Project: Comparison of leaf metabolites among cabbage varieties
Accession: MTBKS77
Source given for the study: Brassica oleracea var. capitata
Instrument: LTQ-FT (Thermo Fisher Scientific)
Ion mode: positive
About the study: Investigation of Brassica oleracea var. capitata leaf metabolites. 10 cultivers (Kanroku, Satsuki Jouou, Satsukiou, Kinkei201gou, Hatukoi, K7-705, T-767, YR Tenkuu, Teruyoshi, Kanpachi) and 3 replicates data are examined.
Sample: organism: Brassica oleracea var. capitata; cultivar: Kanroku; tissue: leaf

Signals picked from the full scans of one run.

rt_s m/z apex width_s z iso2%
2744 833.500 1.1e4 20 - -
2744 224.185 7.6e3 15 - -
2744 833.541 4.8e3 9 - -
2745 958.647 2.0e4 78 1 -
2745 1120.654 5.1e3 17 - -
2747 308.000 2.9e4 18 - -
2747 1134.745 1.2e4 35 - -
2747 607.397 1.2e4 13 - -
2747 718.574 1.1e4 50 - -
2747 833.472 1.0e4 57 - -
2747 1139.566 9.0e3 44 - -
2747 726.391 7.0e3 15 - -
2749 266.232 2.3e4 9 - -
2749 1495.795 1.7e4 93 - -
2749 223.502 1.3e4 7 - -
2749 810.956 9.6e3 20 - -
2749 779.568 8.8e3 39 - -
2749 1124.537 6.4e3 11 - -
2749 810.339 4.9e3 9 - -
2753 382.029 3.0e4 28 - -
2753 376.021 1.6e4 18 - -
2753 836.537 1.5e4 35 - -
2753 810.436 1.4e4 24 - -
2753 1100.714 1.1e4 28 - -
2753 389.112 9.3e3 59 - -
2753 381.028 8.6e3 33 - -
2753 223.497 7.2e3 13 - -
2755 1132.739 3.7e4 441 - -
2755 1123.716 3.2e4 64 - -
2755 811.920 2.7e4 226 - -
2755 862.329 7.9e3 17 - -
2756 834.410 8.0e3 20 - -
2758 694.452 1.3e4 61 - -
2758 1123.534 1.2e4 84 - -
2758 464.130 9.0e3 13 - -
2758 1102.618 6.7e3 11 - -
2760 740.523 1.8e4 111 - -
2760 1095.573 1.5e4 18 - -
2760 235.165 1.2e4 42 - -
2760 605.381 1.2e4 49 - -
